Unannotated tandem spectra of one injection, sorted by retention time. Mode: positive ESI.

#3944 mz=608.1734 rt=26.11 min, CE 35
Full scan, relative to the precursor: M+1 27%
dominant [30-100%]:
446.2223
intermediate [10-30%]:
317.1307
minor [0-10%]:
479.1869 533.4051 590.2369

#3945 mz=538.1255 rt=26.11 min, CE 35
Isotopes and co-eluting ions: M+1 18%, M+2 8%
dominant [30-100%]:
334.0812 335.1411 336.1195 409.2090 410.1662 411.0914
intermediate [10-30%]:
308.1467 521.2820 522.3553
minor [0-10%]:
231.0938 232.0565 233.1682 306.0784 307.0994 317.1666 318.1417 319.1381 392.3307 393.2687 465.2098

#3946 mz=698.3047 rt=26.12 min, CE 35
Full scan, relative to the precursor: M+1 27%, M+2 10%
dominant [30-100%]:
299.3322 371.3715 412.3961 416.3414 498.0011 522.3375 534.1191 564.2285 566.3723 569.2874 606.0881 608.6345 624.1705 646.4385 654.3648 680.0320
intermediate [10-30%]:
226.1940 253.1854 313.1790 407.0858 434.4114 446.4695 450.1828 475.4997 481.2484 589.5731 636.3740 652.1026

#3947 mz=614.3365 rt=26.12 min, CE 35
dominant [30-100%]:
274.1170 402.4752 422.3508 443.3167 464.2346 465.7288 468.6551 482.5416 485.1871 488.3083 498.2479 576.8275 596.0662 605.3773
intermediate [10-30%]:
213.1215 266.0434 308.2356 343.2908 358.4252 359.1060 401.3041 410.4945 434.4758 503.7115 539.3502 568.6515 569.9722 578.1296

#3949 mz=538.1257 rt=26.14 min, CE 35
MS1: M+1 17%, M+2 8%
dominant [30-100%]:
334.0381 409.1225
intermediate [10-30%]:
306.0658 335.0833 410.1227 520.2424
minor [0-10%]:
231.0674 232.2019 307.1214 317.1558 318.2258 521.3127

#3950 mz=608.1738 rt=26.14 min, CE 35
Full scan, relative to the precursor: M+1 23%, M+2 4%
dominant [30-100%]:
446.2513
intermediate [10-30%]:
317.0846
minor [0-10%]:
427.1438 479.1862 533.3174 590.2783

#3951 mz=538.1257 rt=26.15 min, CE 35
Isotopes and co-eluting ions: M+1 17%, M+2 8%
dominant [30-100%]:
334.0913 335.0942 336.0300 410.1218 411.1295
intermediate [10-30%]:
308.0671 409.0946 521.2513 522.3132
minor [0-10%]:
231.1792 232.1498 233.1220 306.0920 307.2009 317.1156 318.2522 319.1736 394.0561 465.1452

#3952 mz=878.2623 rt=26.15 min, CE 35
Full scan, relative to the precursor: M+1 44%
dominant [30-100%]:
547.1264 587.2196 672.1718 786.7321 860.5825
intermediate [10-30%]:
451.9175 485.4834 596.3437 618.6456 664.0887 700.5624 753.6671 824.4620

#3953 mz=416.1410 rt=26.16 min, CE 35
dominant [30-100%]:
152.0792 320.9749 338.8959
intermediate [10-30%]:
320.3192 398.3241
minor [0-10%]:
135.0316 162.8889 222.9995 239.9009 247.2917 269.0688 301.0807 303.0619 305.1959 360.0177 370.2368 371.2819 372.0177 377.0875 399.0607

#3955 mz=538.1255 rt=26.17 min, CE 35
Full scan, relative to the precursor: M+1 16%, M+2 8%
dominant [30-100%]:
334.1027 335.0954 336.0673 409.1234 410.1081 411.1227
intermediate [10-30%]:
308.0743 521.2782 522.2426
minor [0-10%]:
231.0612 232.2177 233.1146 306.0952 307.1162 317.0627 318.1297 319.2004 392.1921 393.1597 464.4666

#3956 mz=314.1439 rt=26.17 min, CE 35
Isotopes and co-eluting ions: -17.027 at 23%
dominant [30-100%]:
296.2759 297.0436
intermediate [10-30%]:
134.9927 210.1274
minor [0-10%]:
181.9213 192.0855 228.1758 252.1349 268.0654 270.2160 272.9445 277.2203 287.2124

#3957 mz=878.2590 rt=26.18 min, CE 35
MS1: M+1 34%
dominant [30-100%]:
586.9941 607.3292 748.2990 756.9582 766.0943 834.0591 852.2323 860.2668

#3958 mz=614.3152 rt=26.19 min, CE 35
dominant [30-100%]:
237.1815 414.3329 438.1509 452.4165 485.1696 496.0302 523.5356 595.9127 605.0652
intermediate [10-30%]:
306.2525 339.2860 341.4229 362.2964 405.4971 416.9264 422.8249 433.9474 482.4809 484.4456 527.3060 541.5975 547.7178 550.3434 552.1342 568.0092 580.0997 581.3500 595.2044

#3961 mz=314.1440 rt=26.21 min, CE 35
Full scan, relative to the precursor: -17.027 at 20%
dominant [30-100%]:
296.7724
intermediate [10-30%]:
134.9891 210.1089
minor [0-10%]:
221.9784 228.1603 268.1674 270.2115 272.9857 279.0072 295.8390 304.9171

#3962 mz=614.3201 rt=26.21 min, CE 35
dominant [30-100%]:
324.1370 348.1937 377.9792 410.4227 452.2281 456.7681 458.7106 477.3105 482.2328 577.7536 596.4247 597.3210
intermediate [10-30%]:
277.2368 306.2869 335.3530 368.2338 372.2281 379.0566 392.1505 406.1921 418.3400 434.3250 480.1859 494.2418 534.2366 551.5722 578.3740 604.5065

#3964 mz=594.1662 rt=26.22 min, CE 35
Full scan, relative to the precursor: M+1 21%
dominant [30-100%]:
374.2194 418.3181 550.3377
intermediate [10-30%]:
400.2173 576.4120
minor [0-10%]:
170.0818 328.3412 332.3202 338.1029 356.2665 431.1678 432.2735 465.1052 508.4406 519.1929 532.2560 558.0811 575.7966

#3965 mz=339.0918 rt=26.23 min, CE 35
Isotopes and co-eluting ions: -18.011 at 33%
dominant [30-100%]:
320.3495 321.2444
intermediate [10-30%]:
219.1131 297.9635 304.3281
minor [0-10%]:
162.8790 173.1496 176.1616 177.1308 183.0402 227.0748 237.0180 246.8532 248.9912 250.9044 260.8840 267.0139 267.9967 279.0320 285.2485 293.0927 295.2106 302.3033 303.2130 311.2134 317.8391 322.3405 329.9337

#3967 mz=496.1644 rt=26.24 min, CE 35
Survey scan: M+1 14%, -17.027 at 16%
dominant [30-100%]:
162.9012 266.9567 302.9203 320.2902 321.0356 338.7785 356.1296
intermediate [10-30%]:
145.0423 207.1566 231.0997 249.0442 284.1705 285.0974 383.1670 478.5544
minor [0-10%]:
141.1136 180.9677 189.1248 279.2126 281.2207 319.3535 323.1347 364.1335 407.3099 425.1648 442.7072 443.3674 477.2837

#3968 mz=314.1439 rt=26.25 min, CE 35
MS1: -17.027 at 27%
dominant [30-100%]:
296.8783
intermediate [10-30%]:
134.9539 210.0655 296.2180
minor [0-10%]:
228.1614 252.0905 253.0273 270.1470 272.1087 272.9590 279.1742 286.3445 294.1460

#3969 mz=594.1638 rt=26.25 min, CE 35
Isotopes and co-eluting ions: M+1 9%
dominant [30-100%]:
374.3029 418.2254 550.3128
intermediate [10-30%]:
400.2103 576.3170
minor [0-10%]:
170.0058 332.1887 338.2955 356.2739 382.2548 508.2295 532.2883 558.2026 575.4986

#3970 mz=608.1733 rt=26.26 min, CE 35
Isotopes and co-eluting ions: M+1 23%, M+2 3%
dominant [30-100%]:
446.1689
intermediate [10-30%]:
317.1122 447.1780
minor [0-10%]:
318.1439 427.1216 428.2609 479.1329 480.2007 533.1552 590.1700

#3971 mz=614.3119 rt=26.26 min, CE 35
dominant [30-100%]:
222.9174 276.2471 318.9497 336.3152 353.3475 371.7437 380.1895 408.2815 424.3886 465.6697 485.1689 492.4265 505.0466 508.2220 514.4121 534.0008 548.2086 567.6966 579.0970 585.3292 592.0109 596.4682 597.3745 604.5512 605.1924
intermediate [10-30%]:
356.2430 381.4366 569.5684

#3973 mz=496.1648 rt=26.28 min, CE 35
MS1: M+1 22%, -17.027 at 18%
dominant [30-100%]:
162.9288 267.0108 302.8420 320.3938 321.0084 339.0092 356.1969
intermediate [10-30%]:
144.9950 207.0767 231.1066 249.0375 338.3987 383.0782 478.5389
minor [0-10%]:
141.0588 158.9801 176.8915 189.0566 260.8720 281.1913 285.2050 364.1802 365.2183 367.2141 425.1939 433.2948 442.4577 443.2172

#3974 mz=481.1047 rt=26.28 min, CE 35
dominant [30-100%]:
352.1162
minor [0-10%]:
334.0081 335.1115 463.1977

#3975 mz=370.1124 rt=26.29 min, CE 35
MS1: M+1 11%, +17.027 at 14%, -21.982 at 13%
dominant [30-100%]:
208.0283
minor [0-10%]:
162.0496 167.1454 190.1442 197.1190 237.1089 249.0826 254.3094 282.2238 295.2540 306.8764 307.9387 323.3994 324.2919 325.2790 326.2274 327.1481 334.1674 335.1390 352.3644 353.0928 359.4402 361.8168

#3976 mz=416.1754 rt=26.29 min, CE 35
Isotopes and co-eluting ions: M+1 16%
dominant [30-100%]:
320.9903 338.8918 340.0174
intermediate [10-30%]:
321.9830 399.0196
minor [0-10%]:
152.0403 162.9693 164.0150 304.2127 320.3153 356.2340 371.2483 398.1862 400.0718

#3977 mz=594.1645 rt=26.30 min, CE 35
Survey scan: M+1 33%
dominant [30-100%]:
374.3351 418.2748
intermediate [10-30%]:
400.2089 532.2538 550.3586 576.1866
minor [0-10%]:
169.9837 332.2879 338.3916 356.2934 424.2695 432.1695 464.2426 464.9382 508.2590 514.4158 549.7455 575.2704 584.6441

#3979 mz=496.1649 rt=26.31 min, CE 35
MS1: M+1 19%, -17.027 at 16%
dominant [30-100%]:
267.0424 302.8705 321.0481 339.0178 356.1172
intermediate [10-30%]:
144.9408 162.9476 207.0888 231.0249 338.3297 383.1600 443.0735 478.5539
minor [0-10%]:
158.9839 176.8390 181.1007 188.9522 215.0487 249.0450 261.0628 285.0878 319.1903 323.0932 364.3793 407.2379 425.0871 477.3981 479.2852

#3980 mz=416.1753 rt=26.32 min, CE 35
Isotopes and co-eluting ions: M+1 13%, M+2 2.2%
dominant [30-100%]:
321.0143 338.9535
intermediate [10-30%]:
321.9294 338.2909 339.9308 398.9760
minor [0-10%]:
162.9313 222.7941 303.2592 320.3286 356.1622 357.1318 371.0209 397.4121 398.2376 399.8211 407.3384

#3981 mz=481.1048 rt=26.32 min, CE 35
dominant [30-100%]:
352.1969
minor [0-10%]:
231.1978 334.1705 335.1975 463.1938

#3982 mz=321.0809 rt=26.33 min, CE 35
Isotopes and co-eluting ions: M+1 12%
dominant [30-100%]:
126.9948 144.9757 162.9118 274.9148 302.1659 303.1250
intermediate [10-30%]:
97.0105 149.1089 233.0491 284.2059 284.9515
minor [0-10%]:
159.0001 173.0517 184.2369 187.0185 192.0743 200.0636 204.8738 217.1859 230.7919 236.0606 243.1744 261.0376 275.8214 291.3145 292.8929 295.2485 311.7446

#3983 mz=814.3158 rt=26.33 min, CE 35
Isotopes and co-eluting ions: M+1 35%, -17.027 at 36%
dominant [30-100%]:
523.3444 636.2104 652.0928 725.1346 756.1414 770.7613 796.1310
intermediate [10-30%]:
314.2184 590.5341 652.7379 778.1323

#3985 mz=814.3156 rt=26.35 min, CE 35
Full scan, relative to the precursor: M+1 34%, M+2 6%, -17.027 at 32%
dominant [30-100%]:
325.1294 416.2914 533.9481 632.2510 652.3547 682.4127 684.2202 766.1943 796.5849
intermediate [10-30%]:
327.1283 341.3674 412.1096 429.1050 637.6700 666.2529 685.1988 698.5430
minor [0-10%]:
415.2072

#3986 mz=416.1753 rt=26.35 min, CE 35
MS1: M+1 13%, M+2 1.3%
dominant [30-100%]:
320.8221 321.9576 338.9843 339.9171
intermediate [10-30%]:
338.3616 398.9026 399.7323
minor [0-10%]:
144.9781 162.9513 164.0262 203.0882 223.0614 223.8783 254.0612 288.1151 296.0278 302.8272 304.1255 352.1551 353.1820 355.6759 356.4004 363.1192 366.0936 398.1407

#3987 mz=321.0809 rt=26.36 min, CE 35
dominant [30-100%]:
127.0164 144.9461 162.9219 284.9996 303.0901
intermediate [10-30%]:
159.0915 243.0504 261.0218 275.1945 304.1670
minor [0-10%]:
96.9002 166.0217 176.8476 192.1432 200.2274 209.1122 231.0879 247.0339 260.0850 265.1562 268.1683 272.0922 276.2580 277.1229 280.0163 284.1028 293.2208 305.1636

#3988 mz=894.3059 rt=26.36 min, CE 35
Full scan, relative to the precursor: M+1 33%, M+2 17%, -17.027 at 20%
dominant [30-100%]:
562.2100 576.8599 591.1265 711.0632 848.0496 875.3879
intermediate [10-30%]:
732.3624

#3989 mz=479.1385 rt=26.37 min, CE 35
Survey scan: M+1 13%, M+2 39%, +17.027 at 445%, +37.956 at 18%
dominant [30-100%]:
207.1266 267.0360 276.2829 289.2248 302.3743 303.2172 308.1435 316.9765 348.1981 349.2423 367.2152 368.2603 375.1779 391.1524 435.1824 437.3755 442.9861 445.3501 455.8178 460.2320 461.4586 462.4045 465.9137
intermediate [10-30%]:
183.0302 339.0758 392.9527 449.7090 457.9661

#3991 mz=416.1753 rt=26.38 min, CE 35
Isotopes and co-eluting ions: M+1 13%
dominant [30-100%]:
320.9975 338.8415
minor [0-10%]:
145.0025 162.9516 222.9722 302.9124 320.1519 356.2355 398.0418 398.7105

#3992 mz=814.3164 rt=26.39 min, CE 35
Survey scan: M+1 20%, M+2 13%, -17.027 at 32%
dominant [30-100%]:
334.9248 668.3024
intermediate [10-30%]:
341.2712 370.8495 464.4778 667.0855 674.4559 723.6177 745.9203 797.6536
minor [0-10%]:
367.0109 776.9851

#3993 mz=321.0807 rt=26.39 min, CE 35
dominant [30-100%]:
126.8620 144.9598 162.9850 275.1185 303.1087
intermediate [10-30%]:
96.9985 108.9575 158.9891 284.9014
minor [0-10%]:
98.9522 110.9715 149.0387 192.1304 204.9586 230.9312 233.1564 242.8729 245.0419 249.0090 250.0729 259.1750 260.7879 264.9000 281.9358 284.1591 292.9019 297.9028 304.2610

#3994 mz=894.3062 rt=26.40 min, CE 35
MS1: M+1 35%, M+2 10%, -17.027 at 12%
dominant [30-100%]:
405.3338 495.3759 635.2711 647.3534 710.8486 725.4783 762.3192 834.0341 876.1117
intermediate [10-30%]:
407.3608 765.4155

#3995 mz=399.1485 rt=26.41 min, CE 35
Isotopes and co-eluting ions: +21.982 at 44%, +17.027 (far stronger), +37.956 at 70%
dominant [30-100%]:
381.2969 390.3017
intermediate [10-30%]:
213.0800 214.1019 283.0044 311.2045 353.0301 355.2589 370.8052 382.2185 390.9870
minor [0-10%]:
149.0282 170.9956 189.1566 215.1630 217.2387 236.8826 238.2753 242.0249 246.9147 250.1773 302.2371 310.2086 324.1706 328.2711 339.2770 360.0951 375.7215

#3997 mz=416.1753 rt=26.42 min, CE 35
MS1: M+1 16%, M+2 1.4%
dominant [30-100%]:
321.0399 338.9857
intermediate [10-30%]:
338.3401
minor [0-10%]:
144.8892 162.9233 222.9241 302.9359 320.2270 356.1401 398.1319 398.9056

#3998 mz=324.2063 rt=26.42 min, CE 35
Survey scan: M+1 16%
dominant [30-100%]:
268.1362
minor [0-10%]:
212.1868

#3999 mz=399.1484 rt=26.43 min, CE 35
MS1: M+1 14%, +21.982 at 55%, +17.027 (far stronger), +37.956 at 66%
dominant [30-100%]:
381.4234 382.2374
intermediate [10-30%]:
190.9329 213.0381 218.7835 236.8991 250.1481 269.2912 273.0914 278.2821 308.9779 339.3594 344.2598 353.2865 358.2100 363.3151 380.7483 390.3759
minor [0-10%]:
116.1513 228.2260 270.2369 281.2826 282.2726 314.1674 318.7306 335.3770 340.8535 375.4535

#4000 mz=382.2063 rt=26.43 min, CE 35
dominant [30-100%]:
148.9640 166.9113 213.0756 293.0579 346.7490 363.3818 373.0926
intermediate [10-30%]:
121.0242 136.9935 214.1427 220.0379 234.9479 266.1399 306.1473 311.2633 329.0415 336.1364 346.0844 355.1049 365.2735 371.0525
minor [0-10%]:
221.2031 253.2938 279.9956 310.3099 315.6582 344.3963 359.0474

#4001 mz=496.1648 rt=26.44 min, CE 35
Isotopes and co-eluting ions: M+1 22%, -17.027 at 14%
dominant [30-100%]:
267.0754 268.0627 321.0672 322.0616 462.1176 479.4440
intermediate [10-30%]:
163.1118 250.2373 286.0792 303.1992 335.1730 339.0322 340.1170 356.2753 357.2548 364.3220 365.3541 384.1930 426.2644 431.2010 437.2109 444.4160 451.1598 480.4300
minor [0-10%]:
304.1420 306.2605 310.2231 478.2401

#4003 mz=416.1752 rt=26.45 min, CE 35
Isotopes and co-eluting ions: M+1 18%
dominant [30-100%]:
321.0077 338.8279
intermediate [10-30%]:
398.7201
minor [0-10%]:
145.0276 162.9015 222.8236 302.9137 320.2365 337.2501 356.2053 397.1751

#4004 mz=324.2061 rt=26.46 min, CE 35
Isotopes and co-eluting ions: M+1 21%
dominant [30-100%]:
268.1711
minor [0-10%]:
212.1007

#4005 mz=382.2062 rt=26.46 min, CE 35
dominant [30-100%]:
167.0030 213.1675 292.9066 364.2556
intermediate [10-30%]:
131.0522 148.9926 219.8686 266.2521 291.1371 307.2117 311.0702 325.1558 363.3319 365.1983 373.1230
minor [0-10%]:
121.0568 129.1307 129.9101 133.1299 249.1433 290.1718 306.0796 310.0365 319.1843 328.4009 338.2443 341.0430 374.0432

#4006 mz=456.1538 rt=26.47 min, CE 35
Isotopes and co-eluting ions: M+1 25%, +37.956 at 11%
dominant [30-100%]:
412.3511
intermediate [10-30%]:
245.1669
minor [0-10%]:
246.1058 342.2831 370.2931 438.2880

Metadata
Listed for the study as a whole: Petroselinum crispum, blank sample
MS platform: LTQ-FT (Thermo Fisher Scientific)
This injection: treatment: cultivation shelf grown; organism: Petroselinum crispum; tissue: root; cultivar: Paramount
Title: LC-MS analysis of parsley
